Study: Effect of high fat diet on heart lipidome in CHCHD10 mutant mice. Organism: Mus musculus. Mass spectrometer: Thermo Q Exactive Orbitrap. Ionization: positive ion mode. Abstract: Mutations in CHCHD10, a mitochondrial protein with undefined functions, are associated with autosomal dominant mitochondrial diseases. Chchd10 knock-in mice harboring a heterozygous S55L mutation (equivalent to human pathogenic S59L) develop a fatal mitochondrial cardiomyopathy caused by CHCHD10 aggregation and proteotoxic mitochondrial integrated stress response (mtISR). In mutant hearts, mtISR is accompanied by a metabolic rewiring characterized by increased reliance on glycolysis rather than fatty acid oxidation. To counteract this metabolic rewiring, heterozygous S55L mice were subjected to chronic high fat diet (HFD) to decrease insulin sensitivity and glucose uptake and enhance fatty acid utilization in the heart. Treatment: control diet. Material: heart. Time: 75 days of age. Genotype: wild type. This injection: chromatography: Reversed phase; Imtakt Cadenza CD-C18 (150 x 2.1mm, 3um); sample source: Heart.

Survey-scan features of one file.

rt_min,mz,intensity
16.31,706.5367,1.6e8
16.33,725.5555,2.9e7
16.39,703.5741,8.8e8
16.39,794.5673,8.7e6
16.41,858.5988,5.7e7
16.43,858.5268,1.4e7
16.48,836.5419,4.2e8
16.48,732.5529,2.7e8
16.48,738.6460,1.8e8
16.48,651.5341,1.0e7
16.50,737.6401,7.7e6
16.50,746.5128,6.4e6
16.54,804.5500,2.4e7
16.58,782.5686,5.6e9
16.68,887.5629,1.6e8
16.68,729.5896,4.6e7
16.69,904.5894,3.4e8
16.69,627.5339,3.4e8
16.69,909.5448,8.2e6
16.71,808.5833,2.2e9
16.73,820.5830,2.0e7
16.75,764.5217,1.5e9
16.75,623.5030,2.0e7
16.75,786.5026,9.2e6
16.75,930.6045,8.1e6
16.77,653.5494,6.9e6
16.79,834.5988,1.1e8
16.83,748.5264,8.8e6
16.83,812.5181,7.9e6
16.85,790.5374,1.1e9
16.87,649.5180,1.4e7
16.92,790.5725,1.1e9
16.94,758.5687,4.9e9
16.94,780.5512,1.4e7
17.02,812.5427,6.3e7
17.02,603.5341,5.1e7
17.02,880.5899,3.8e7
17.02,863.5633,2.2e7
17.04,766.5580,7.4e7
17.06,577.5184,1.5e8
17.06,749.5328,3.0e7
17.08,784.5837,2.5e9
17.08,816.5880,1.3e8
17.08,820.5830,1.1e8
17.08,838.5566,2.0e7
17.08,846.5983,7.8e6
17.11,816.5522,1.8e7
17.21,705.5895,7.0e7
17.21,796.5820,2.0e7
17.25,762.5042,6.8e6
17.27,792.5888,6.7e8
17.29,740.5217,3.0e8
17.31,788.5466,1.7e7
17.33,818.6036,1.0e8
17.34,808.5837,2.3e9
17.34,720.5529,3.9e7
17.34,860.6152,2.3e7
17.34,830.5662,1.3e7
17.36,766.5377,5.6e8
17.36,625.5190,8.7e6
17.40,753.6128,3.1e8
17.42,834.5990,2.9e8
17.42,717.5897,2.2e7
17.42,752.6062,2.0e7
17.42,850.5568,6.7e6
17.44,629.5497,3.9e7
17.44,792.5544,2.9e7
17.46,906.6054,4.1e7
17.46,889.5792,2.0e7
17.46,748.5766,8.0e6
17.48,766.5732,7.9e8
17.52,746.5690,7.2e7
17.52,603.5343,3.3e7
17.54,804.5884,1.9e7
17.56,796.5835,1.9e8
17.59,716.5218,1.3e8
17.61,822.5989,3.0e7
17.61,692.5584,1.2e7
17.65,743.6057,1.3e7
17.67,748.5270,1.8e9
17.67,770.5086,1.7e7
17.67,607.5080,1.2e7
17.69,778.5362,4.2e7
17.71,742.5382,1.3e8
17.71,838.5577,8.5e7
17.75,814.5580,2.1e7
17.77,774.5420,7.5e8
17.77,718.5734,1.3e7
17.78,768.5890,2.3e8
17.78,796.5258,1.1e7
17.80,742.5736,2.3e8
17.80,794.6043,1.9e8
17.80,804.5884,1.8e7
17.80,798.5995,1.7e7
17.82,772.5841,1.0e8
17.84,820.6210,1.0e7
17.86,810.5997,3.2e8
17.86,860.6145,6.2e7
17.88,856.5812,2.5e7
17.90,834.4698,1.0e7
17.92,835.6687,1.8e7
17.94,834.5997,7.3e9
17.96,629.5486,1.3e7
17.98,766.5372,2.3e8
17.98,834.6663,2.9e7
17.98,906.6050,1.3e7
18.01,536.1648,8.5e6
18.03,711.5655,7.7e7
18.05,792.5529,3.1e8
18.07,550.6276,6.2e6
18.09,769.5519,1.0e7
18.11,792.5888,2.4e8
18.11,744.5891,1.0e8
18.13,770.6041,3.3e7
18.15,724.5271,3.2e8
18.15,754.5371,2.1e7
18.15,818.6043,1.7e7
18.17,822.5992,2.2e7
18.17,756.5499,1.2e7
18.17,762.5379,6.4e6
18.19,734.5688,2.0e9
18.19,840.5730,2.7e7
18.21,750.5425,2.5e8
18.26,760.5840,5.2e9
18.26,782.5660,2.4e7
18.28,731.6054,2.4e8
18.28,513.5366,6.3e7
18.30,531.5471,3.2e7
18.30,777.5608,1.6e7
18.36,810.5992,5.7e9
18.36,832.5804,1.9e7
18.42,810.7239,6.6e6
18.43,836.6140,6.9e8
18.47,818.5674,2.9e7
18.49,700.5264,3.3e7
18.49,792.6140,1.8e7
18.51,757.6209,1.9e8
18.51,651.5344,5.0e7
18.51,762.5426,2.2e7
18.51,893.6716,7.6e6
18.53,792.5527,3.7e9
18.53,753.5606,8.3e6
18.53,783.6377,6.8e6
18.55,790.5583,2.1e7
18.55,814.5341,1.7e7
18.59,726.5428,2.5e7
18.63,786.5999,5.0e9
18.63,818.6038,8.7e7
18.63,794.6027,5.5e7
18.63,605.5495,1.2e7
18.70,848.6146,1.1e8
18.72,808.5804,2.9e7
18.74,750.5423,2.0e8
18.76,780.5520,1.1e7
18.78,692.5210,6.4e6
18.80,776.5578,4.3e7
18.80,682.5392,9.3e6
18.82,718.5372,5.7e7
18.82,824.6145,2.2e7
18.84,862.6300,2.5e8
18.87,820.6202,5.4e7
18.87,796.6193,4.9e7
18.89,768.5529,2.5e9
18.89,627.5339,4.4e7
18.89,869.6704,7.1e6
18.91,836.6149,2.6e9
18.91,790.5321,1.6e7
18.91,733.6209,1.3e7
18.91,738.5436,6.5e6
18.93,794.5678,1.2e8
18.97,748.5838,2.3e7
18.99,812.6151,1.4e9
18.99,718.5735,5.5e7
18.99,790.6101,1.7e7
19.03,774.5994,1.4e8
19.03,858.5960,9.2e6
19.05,744.5888,1.5e8
19.05,794.6048,6.8e7
19.07,745.6210,1.0e8
19.07,792.6249,7.0e6
19.10,824.6147,1.4e8
19.12,850.6295,2.0e7
19.12,766.5353,9.6e6
19.14,744.5534,4.9e8
19.14,603.5346,1.1e7
19.16,802.5732,3.0e7
19.16,520.5083,1.8e7
19.16,538.5189,1.0e7
19.18,720.5892,1.6e8
19.18,806.5678,4.8e7
19.18,782.5676,1.7e7
19.20,776.5578,1.3e9
19.20,752.5577,1.0e8
19.20,635.5387,7.8e6
19.22,746.6044,2.1e8
19.22,771.6368,5.9e7
19.22,658.5395,1.1e7
19.22,582.5083,6.1e6
19.26,798.5392,2.0e7
19.28,888.6464,1.1e7
19.30,796.6194,4.9e7
19.30,770.6051,2.6e7
19.30,822.6351,1.9e7
19.30,684.5557,7.4e6
19.31,800.6148,1.3e8
19.31,610.1835,3.0e7
19.31,860.6127,8.0e6
19.33,838.6303,8.6e8
19.35,862.6301,1.2e8
19.35,820.5837,2.4e7
19.37,608.5244,8.5e6
19.39,794.5684,1.5e9
19.39,766.6106,7.2e6
19.41,653.5497,1.8e7
19.45,816.5500,2.2e7
19.47,770.5687,8.6e7
19.47,864.6430,3.5e7
19.51,820.6200,2.0e7
19.53,634.5399,3.7e7
19.53,772.6206,3.0e7
19.54,764.5731,8.4e7
19.54,850.6301,3.9e7
19.54,782.5687,3.5e7
19.54,680.4794,3.2e7
19.54,1187.7491,2.5e7
19.54,599.5030,1.4e7
19.54,774.5425,6.1e6
19.56,752.5581,2.9e8
19.56,663.4527,1.8e8
19.56,750.5586,3.4e7
19.56,1169.7367,8.3e6
19.58,762.5998,5.0e8
19.58,702.5424,3.3e7
19.60,826.6289,1.2e7
19.62,779.5773,5.4e7
19.66,788.6152,4.0e9
19.72,759.6368,9.9e8
19.72,865.6490,1.7e7
19.74,781.6202,1.3e7
19.76,811.6669,1.2e8
19.76,822.6349,8.0e6
19.79,796.5833,1.0e8
19.79,820.5834,2.2e7
19.81,814.6303,3.6e8
19.81,790.5751,7.4e6
19.83,785.6524,2.8e8
19.83,728.5580,8.3e7
19.83,770.5687,1.8e7
19.85,658.5398,3.0e7
19.85,515.4126,6.2e6
19.87,660.5554,9.2e6
19.87,798.6352,6.8e6
19.89,537.5350,1.7e8
19.89,638.6551,4.2e7
19.89,684.5553,2.5e7
19.89,624.6396,1.6e7
19.89,807.6338,1.1e7
19.93,852.6459,8.7e6
20.01,808.5836,1.4e7
20.01,800.5552,1.2e7
20.03,778.5738,1.0e8
20.03,874.6670,8.1e6
20.05,720.5533,1.0e7
20.06,772.5848,1.2e7
20.10,746.5690,8.8e7
20.10,828.6473,6.5e6
20.12,864.6464,2.3e7
20.12,754.5740,9.5e6
20.12,848.6513,8.6e6
20.12,824.6515,7.3e6
20.14,831.6938,1.6e7
20.18,761.6519,2.2e7
20.18,776.6155,1.1e7
20.22,802.6307,9.1e7
20.22,684.2025,8.0e7
20.22,840.6462,5.2e7
20.22,866.6603,9.8e6
20.22,746.6050,8.7e6
20.24,634.5401,1.9e7
20.24,665.5110,9.8e6
20.24,772.6210,7.6e6
20.26,660.5557,4.1e7
20.28,795.6345,1.4e7
20.28,584.5246,9.3e6
20.30,773.6526,2.2e8
20.30,686.5712,2.3e7
20.30,830.6049,1.0e7
20.38,804.5890,1.1e8
20.40,799.6678,9.3e7
20.40,748.6209,4.8e7
20.40,780.5894,4.8e7
20.40,802.5728,6.4e6
20.42,826.5708,1.4e7
20.42,821.6498,6.3e6
20.44,824.6513,7.9e6
20.45,774.6359,1.2e7
20.47,548.5399,3.5e7
20.47,566.5505,3.1e7
20.47,588.5323,1.2e7
20.47,631.4695,8.1e6
20.49,610.5403,7.9e7
20.49,615.4954,2.8e7
20.49,575.5029,1.1e7
20.49,313.2732,6.1e6
20.53,636.5557,1.8e8
20.53,337.2732,1.3e7
20.53,619.5291,1.1e7
20.53,339.2889,8.6e6
20.55,641.5106,5.8e7
20.55,657.4846,1.7e7
20.55,601.5185,1.6e7
20.57,718.6099,1.2e7
20.59,592.5658,3.2e7
20.59,574.5552,3.1e7
20.59,614.5478,1.4e7
20.59,782.6011,7.8e6
20.63,660.5554,7.9e6
20.65,686.5708,2.0e7
20.65,842.6614,1.9e7
20.65,838.6281,1.5e7
20.67,816.6460,2.2e8
20.67,704.5578,6.1e6
20.69,835.6641,5.0e7
20.69,780.5894,3.6e7
20.69,730.5735,1.6e7
20.69,851.6376,7.0e6
20.71,813.6831,6.2e8
20.71,790.6307,5.5e7
20.79,662.5711,1.6e7
20.81,787.6679,1.1e9
20.81,605.5836,6.7e7
20.81,570.5464,1.9e7
20.81,552.6073,9.7e6
20.81,346.3327,9.1e6
20.81,299.2575,7.5e6
20.83,809.6491,7.9e7
20.83,825.6226,1.2e7
20.90,756.5893,1.2e7
21.00,686.5712,2.7e7
21.00,691.5265,1.2e7
21.04,758.2210,4.5e7
21.04,562.5556,6.3e6
21.06,688.5864,2.8e7
21.06,774.5999,1.4e7
21.06,693.5418,1.3e7
21.06,806.6044,7.4e6
21.10,565.5664,2.0e8
21.10,666.6864,5.4e7
21.10,652.6709,2.2e7
21.10,816.7015,7.4e6
21.12,587.5480,1.0e7
21.24,789.6826,1.3e7
21.24,806.6465,7.4e6
21.26,823.6647,3.1e7
21.28,801.6834,2.1e8
21.32,662.5710,1.0e8
21.32,667.5261,3.0e7
21.32,645.5445,7.7e6
21.32,683.5001,7.3e6
21.32,591.4954,6.3e6
21.34,612.5557,9.7e7
21.34,313.2732,1.4e7
21.34,586.5401,1.0e7
21.34,633.4850,7.9e6
21.34,341.3045,6.9e6
21.36,617.5108,3.4e7
21.36,577.5184,2.4e7
21.38,339.2889,3.4e7
21.38,776.6518,1.1e7
21.40,638.5713,1.5e8
21.40,603.5340,2.4e7
21.40,659.5005,1.1e7
21.40,698.2541,1.0e7
21.42,643.5263,4.7e7
21.49,664.5868,3.8e7
21.49,669.5420,1.3e7
21.49,746.6076,7.4e6
21.51,576.5712,6.6e7
21.51,616.5635,2.4e7
21.53,594.5817,6.5e7
21.53,646.6127,1.4e7
21.53,628.6022,9.5e6
21.61,620.5971,3.2e7
21.61,602.5865,2.5e7
21.61,642.5796,1.3e7
21.61,844.6777,1.0e7
21.65,688.5869,6.8e6
21.67,832.2390,1.4e7
21.69,815.6994,3.7e8
21.69,837.6802,4.8e7
21.75,690.6027,6.9e6
21.75,870.6937,6.8e6
21.91,608.5976,1.2e7
21.91,590.5871,1.1e7
21.91,630.5794,6.1e6
21.95,772.2734,1.2e7
21.97,616.6027,9.1e6
21.99,634.6131,1.3e7
21.99,656.5950,6.2e6
22.01,593.5980,4.9e7
